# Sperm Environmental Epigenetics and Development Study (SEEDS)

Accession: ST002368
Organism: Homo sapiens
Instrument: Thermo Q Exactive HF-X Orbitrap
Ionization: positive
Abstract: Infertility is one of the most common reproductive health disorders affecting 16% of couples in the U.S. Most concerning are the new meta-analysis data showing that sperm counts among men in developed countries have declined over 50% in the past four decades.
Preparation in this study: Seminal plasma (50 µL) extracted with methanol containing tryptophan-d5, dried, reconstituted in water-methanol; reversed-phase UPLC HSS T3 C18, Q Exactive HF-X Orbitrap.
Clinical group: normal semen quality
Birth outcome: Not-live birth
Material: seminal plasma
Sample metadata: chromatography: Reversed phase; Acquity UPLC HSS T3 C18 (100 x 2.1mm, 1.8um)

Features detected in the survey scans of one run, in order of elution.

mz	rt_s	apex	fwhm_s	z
227.0791	269	2.1e7	5	-
170.0601	269	1.9e7	4	-
160.0758	269	6.8e6	5	-
91.0543	269	3.3e6	5	-
173.0289	270	1.3e7	10	-
458.5214	272	5.8e6	4	-
385.2557	272	2.4e6	14	1
161.0121	272	1.6e6	11	-
284.2093	272	1.1e6	15	-
86.0965	273	8.7e6	7	-
482.4958	273	4.3e6	7	-
482.2450	273	4.2e6	7	2
141.1024	273	3.3e6	4	-
642.6577	273	2.1e6	8	3
146.1177	273	1.4e6	6	-
169.0973	273	1.3e6	4	-
132.9584	274	1.4e7	7	-
134.9965	274	1.2e7	7	-
523.7339	274	3.7e6	5	-
140.0683	274	3.3e6	8	-
120.9809	274	2.7e6	61	-
409.5546	274	2.0e6	6	-
143.0340	276	1.5e6	134	-
201.1234	277	1.5e7	7	-
124.0395	277	1.0e7	6	-
343.1609	277	1.0e7	7	-
434.2146	277	9.1e6	7	-
99.0553	277	3.3e6	4	-
457.3020	277	2.9e6	4	-
720.1051	277	1.9e6	6	-
229.1456	277	1.4e6	10	-
156.1021	277	1.2e6	7	-
96.0444	277	8.8e5	8	-
229.1409	277	8.0e5	10	-
480.2877	277	7.2e5	10	-
343.6299	278	1.7e7	4	-
129.0547	278	9.1e5	46	-
229.1307	278	7.4e5	10	-
163.9767	280	2.2e7	65	-
237.0793	280	3.8e6	250	1
85.0284	280	3.7e6	6	-
153.1275	280	3.6e6	336	-
273.1184	280	1.7e6	10	-
241.9538	280	1.1e6	27	-
228.9367	280	1.0e6	10	-
323.8539	280	7.3e5	7	-
86.0964	281	2.1e7	10	1
230.1522	281	6.0e6	10	1
153.0523	281	5.5e6	6	-
113.0598	281	4.2e6	6	-
155.0679	281	2.3e6	4	-
115.0754	281	2.2e6	6	-
137.0598	281	1.7e6	6	-
229.3716	281	1.6e6	10	-
523.2483	281	1.0e6	8	-
535.4221	281	8.1e5	19	-
95.0492	281	7.9e5	14	-
97.0649	281	7.0e5	66	-
549.2464	283	2.3e7	9	-
731.6585	283	4.3e6	6	3
479.2841	283	2.4e6	12	-
549.9983	283	1.8e6	7	-
228.9386	283	1.3e6	9	-
70.0653	283	1.1e6	13	-
229.1600	284	3.9e6	13	-
221.6422	284	1.1e6	10	-
229.1424	284	8.8e5	10	-
556.0433	286	1.2e7	7	-
555.7928	286	1.0e7	4	-
584.9317	286	9.6e6	4	-
557.7636	286	8.4e6	4	-
269.2222	286	5.5e6	17	2
558.2644	286	2.5e6	6	-
187.0942	286	1.8e6	6	-
537.4379	286	1.3e6	17	1
293.1424	286	9.7e5	6	-
146.0602	287	2.4e6	9	-
147.1129	287	9.4e5	10	-
623.1155	289	2.6e6	7	-
622.9150	289	2.6e6	6	-
622.7144	289	1.9e6	4	-
226.0704	289	1.1e6	6	-
541.0427	290	1.2e7	4	-
181.0835	290	1.1e6	27	-
179.0679	290	7.5e5	41	-
473.7276	292	1.0e7	6	-
612.3068	293	1.3e7	4	-
612.5577	293	9.8e6	4	-
268.2144	293	3.6e6	24	2
288.1804	294	4.7e6	13	-
187.0956	294	1.8e6	7	-
114.0914	296	1.6e7	4	-
268.1518	296	7.8e6	6	1
555.7929	296	7.5e6	6	-
136.0734	296	3.5e6	6	-
432.2089	296	3.1e6	6	-
209.0784	296	1.3e6	7	-
642.5318	297	1.7e7	4	-
642.7322	297	1.4e7	4	-
85.0284	297	1.0e7	4	-
642.3313	297	9.8e6	4	-
187.0965	297	9.2e6	4	-
517.9976	297	8.8e6	6	-
642.9330	297	7.5e6	4	-
535.6110	297	7.5e6	4	-
689.3259	297	6.1e6	6	3
802.9133	297	4.7e6	4	-
535.4439	297	4.3e6	4	3
803.1643	297	3.7e6	4	-
413.9978	297	3.2e6	6	-
247.1673	297	2.8e6	6	-
144.1020	297	2.2e6	9	-
786.3809	297	1.6e6	4	-
136.0758	298	4.9e6	6	-
182.0808	298	2.1e6	6	-
157.0837	300	1.6e7	6	1
135.1016	300	1.4e6	6	-
173.0289	301	1.5e7	12	-
395.8615	301	7.4e6	4	3
690.6679	301	4.5e6	6	-
137.0575	301	4.1e6	6	-
115.0754	301	2.4e6	9	-
690.3315	301	1.9e6	9	-
181.0835	301	9.4e5	22	-
592.2890	303	4.1e6	6	-
139.0730	304	1.0e7	20	-
196.0030	304	1.0e7	83	-
166.9849	304	6.4e6	82	-
471.7488	304	5.9e6	6	-
584.7051	304	3.7e6	4	-
584.5043	304	3.4e6	4	-
584.3039	304	2.2e6	6	-
487.2544	304	1.6e6	9	-
495.7395	304	1.3e6	9	-
487.4218	304	1.1e6	4	-
499.7671	304	8.9e5	6	-
730.6293	304	8.8e5	6	-
134.9965	306	1.3e7	11	-
628.3210	306	1.4e6	6	-
628.7222	306	1.2e6	6	-
628.5218	306	1.1e6	6	-
628.9226	306	7.7e5	6	-
89.0597	306	6.8e5	67	-
140.0683	307	4.1e6	18	-
675.3400	307	1.2e6	8	-
173.0288	309	1.5e7	9	-
675.1392	309	1.8e6	6	-
650.5186	309	1.3e6	6	-
650.7188	309	1.1e6	11	-
675.5391	309	8.3e5	15	-
650.1176	309	7.8e5	6	-
535.6082	310	2.3e7	8	3
803.1594	310	2.1e7	9	2
491.7696	310	2.0e7	8	2
643.3301	310	1.7e7	9	-
802.9088	310	1.2e7	8	2
247.1733	310	5.0e6	6	-
459.3796	310	4.2e6	8	-
459.5227	310	3.8e6	9	-
459.2364	310	2.7e6	6	-
459.6655	310	2.3e6	11	-
808.9055	310	2.1e6	11	-
71.4125	310	2.1e6	6	-
71.4348	310	1.8e6	11	-
653.5122	310	1.7e6	6	-
650.3182	310	1.6e6	6	-
653.3114	310	1.4e6	6	-
71.3903	310	1.3e6	6	-
809.1557	310	1.3e6	11	-
653.7126	310	1.2e6	11	-
812.6463	310	1.0e6	6	-
340.8309	310	9.8e5	6	-
816.6385	310	9.4e5	6	-
812.8966	310	9.3e5	5	-
302.1960	312	2.3e7	5	-
614.3213	312	1.2e7	5	-
261.1309	312	7.4e6	6	-
718.6835	312	2.4e6	5	-
502.7608	312	1.1e6	6	-
130.1592	312	9.5e5	23	-
510.7430	312	8.1e5	6	-
122.9748	314	7.6e5	81	-
115.0390	314	6.1e5	14	-
132.1020	315	1.1e7	92	-
199.0941	315	1.6e6	9	-
157.0860	315	6.7e5	9	-
657.0713	317	2.2e7	5	-
657.3220	317	1.7e7	5	-
525.8585	317	1.4e7	5	-
536.2732	318	5.1e6	8	-
643.5272	318	4.5e6	8	-
803.9067	318	3.2e6	8	-
536.4403	318	2.7e6	6	-
804.1571	318	1.7e6	9	-
804.4104	318	6.6e5	12	-
136.0758	320	3.9e6	6	-
182.0813	320	3.2e6	6	-
643.7276	320	1.7e6	6	-
91.0543	320	1.0e6	8	-
163.9767	321	2.0e7	28	-
132.9583	321	1.3e7	32	-
134.9965	321	1.2e7	32	-
482.8561	321	5.2e6	5	-
482.6556	321	4.6e6	5	-
124.0734	321	7.2e5	32	-
649.3377	323	4.8e6	6	-
661.5908	324	3.9e6	6	-
567.7898	326	2.2e6	6	-
718.8470	326	6.5e5	6	-
590.2770	327	2.0e7	4	-
648.1341	327	1.8e7	6	1
648.7356	327	1.7e7	6	-
540.4467	327	1.6e7	6	3
540.2796	327	9.4e6	8	3
810.1669	327	7.9e6	8	2
648.9364	327	7.7e6	8	-
810.4174	327	7.2e6	9	-
809.9166	327	4.4e6	8	1
463.3837	327	2.4e6	5	-
95.0491	327	2.1e6	10	-
463.5267	327	2.1e6	5	-
463.2405	327	9.6e5	6	-
706.7439	329	3.3e6	5	-
643.5233	329	2.0e6	6	-
524.2560	330	1.1e6	10	-
649.5840	332	1.4e6	7	-
522.0284	333	1.7e7	6	-
521.7777	333	1.4e7	6	2
406.2190	333	8.0e6	6	-
190.0499	333	7.0e6	6	-
519.8689	333	2.1e6	6	-
649.8345	333	1.9e6	7	-
187.1271	333	8.8e5	12	-
598.7017	334	1.7e7	6	-
598.9025	334	1.7e7	6	-
747.8749	334	1.6e7	6	2
748.6268	334	1.2e7	4	-
258.1699	334	1.1e7	6	-
598.5014	334	1.1e7	6	-
599.1031	334	8.7e6	6	-
120.0809	334	7.9e6	6	-
599.3035	334	3.9e6	6	-
302.1961	334	2.9e6	7	-
520.0689	334	1.0e6	7	-
99.0441	334	6.3e5	94	-
650.0854	336	1.4e6	10	-
630.8101	336	7.1e5	6	-
621.0730	337	2.1e7	6	2
497.2603	337	1.5e7	6	-
497.0597	337	1.2e7	6	-
497.4608	337	1.2e7	6	-
621.8252	337	7.1e6	6	-
532.2731	337	5.5e6	8	1
497.6614	337	4.8e6	7	-
827.7622	337	3.9e6	6	3
442.2048	337	3.6e6	7	-
214.1186	337	3.3e6	10	-
259.2092	337	3.0e6	8	-
649.1332	337	2.5e6	6	-
540.9451	337	1.7e6	8	-
810.9142	337	1.6e6	8	-
811.1653	337	9.2e5	8	-
173.0288	339	1.6e7	31	-
648.7324	339	7.5e6	9	-
648.5318	339	7.1e6	10	-
434.2022	339	7.0e6	7	-
648.9328	339	4.2e6	12	-
430.5664	339	2.8e6	9	3
197.0785	339	9.6e5	17	-
649.3337	339	7.5e5	8	-
136.0753	339	6.6e5	18	-
181.0836	339	6.3e5	13	-
522.2745	342	9.6e6	6	-
522.5253	342	6.2e6	6	-
302.1961	342	3.2e6	6	-
522.7757	342	2.9e6	6	-
346.2223	342	2.2e6	9	-
696.0302	342	1.9e6	6	-
517.4847	345	1.1e7	5	-
517.6856	345	9.8e6	6	-
646.6044	345	8.7e6	5	-
517.2841	345	7.6e6	5	-
646.8550	345	6.8e6	5	-
517.8857	345	5.2e6	5	-
646.3538	345	4.9e6	5	-
659.8261	345	4.8e6	6	-
659.5756	345	4.7e6	6	-
668.5993	345	3.1e6	6	-
647.1055	345	3.1e6	5	-
668.8496	345	2.3e6	6	-
668.3482	345	1.3e6	6	-
584.0638	346	7.0e6	9	2
157.0187	346	2.3e6	8	-
710.0507	348	1.7e7	5	3
533.5417	348	1.6e7	5	-
648.9307	350	5.5e6	6	-
648.7303	350	4.7e6	6	-
649.1315	350	2.7e6	9	-
139.0730	351	1.4e7	9	-
120.0809	351	9.8e6	9	-
197.1286	351	7.8e6	6	-
513.2456	351	4.3e6	6	-
385.1858	351	2.9e6	6	-
752.0414	351	7.7e5	11	-
536.6672	353	2.1e7	6	-
163.9767	353	1.9e7	26	-
536.8676	353	1.8e7	5	-
173.0289	353	1.7e7	12	-
536.4667	353	1.6e7	5	-
134.9965	353	1.1e7	8	-
584.3145	353	7.3e6	5	-
125.0390	353	4.4e6	369	-
305.1569	353	3.4e6	5	-
584.8159	353	2.0e6	9	-
443.8821	353	1.6e6	6	3
153.0339	353	1.3e6	370	-
542.2751	354	3.5e6	9	-
286.1760	354	2.3e6	11	-
260.2170	354	1.2e6	8	-
799.2342	354	8.2e5	11	-
203.0526	354	6.3e5	229	-
511.2676	356	2.3e7	5	-
285.1208	356	1.3e7	16	1
481.7516	356	9.3e6	8	-
482.0023	356	5.2e6	8	-
263.1296	356	1.3e6	19	-
487.2513	356	1.2e6	9	-
656.8425	356	1.0e6	5	-
308.1579	356	9.7e5	8	-
122.9750	356	9.0e5	38	-
628.3316	359	8.8e6	9	-
628.0809	359	7.1e6	6	2
502.8667	359	5.4e6	6	-
502.6661	359	3.7e6	6	-
503.0674	359	3.2e6	8	-
533.5372	359	3.0e6	6	-
503.2678	359	1.9e6	8	-
837.4403	359	1.5e6	11	-
675.3411	359	1.5e6	6	-
675.5419	359	1.4e6	8	-
675.7420	359	1.0e6	8	-
120.0808	360	1.6e7	9	-
136.0483	360	6.0e5	17	-
139.0730	362	1.5e7	11	-
260.1855	362	1.2e7	5	-
134.9965	362	1.1e7	16	-
140.0683	362	3.8e6	23	-
623.3060	362	3.5e6	11	-
693.0978	362	2.4e6	5	-
118.1227	363	1.8e7	66	-
195.0992	363	1.1e6	16	-
120.0808	365	1.8e7	9	1
116.0707	365	9.8e6	33	1
534.7522	365	7.6e6	6	-
534.5015	365	7.0e6	6	2
712.3328	365	4.9e6	6	3
201.1098	365	3.8e6	4	-
535.2532	365	2.1e6	6	-
191.0679	365	1.1e6	19	-
103.0543	366	1.4e6	30	-
264.1361	366	1.2e6	30	-
136.0758	366	8.9e5	10	-
646.8508	366	8.1e5	7	-
183.0629	366	6.8e5	10	-
197.0063	366	6.0e5	9	-
156.0769	366	5.9e5	24	-
587.2906	369	7.8e6	4	-
75.5475	369	7.0e6	4	-
75.5482	369	4.9e6	4	-
733.8615	369	3.9e6	4	-
348.2378	369	3.8e6	5	-
558.0788	371	2.0e7	4	-
539.7974	371	1.8e7	4	2
557.6777	371	1.6e7	4	-
697.0962	371	1.6e7	4	-
540.0482	371	1.4e7	4	-
696.8455	371	1.1e7	4	2
719.3942	371	3.1e6	4	3
698.3413	371	2.1e6	9	-
624.3184	371	1.2e6	6	-
260.2169	374	2.2e6	5	-
618.3178	375	9.0e6	6	-
324.1779	375	4.4e6	12	-
732.9714	375	3.5e6	5	-
167.0679	375	3.0e6	5	-
265.1045	375	1.3e6	6	-
85.0648	375	6.6e5	8	-
690.0908	377	1.6e7	6	-
551.8732	377	6.0e6	8	-
134.9965	378	1.1e7	9	-
193.0837	378	3.6e6	19	1
692.7481	378	3.6e6	5	-
692.9487	378	3.1e6	5	-
693.1482	378	2.0e6	9	-
692.5475	378	1.9e6	5	-
880.2616	378	1.0e6	8	-
865.9337	378	9.3e5	8	-
261.2249	380	2.0e6	8	-
880.4281	380	1.1e6	8	-
111.0805	380	6.7e5	19	-
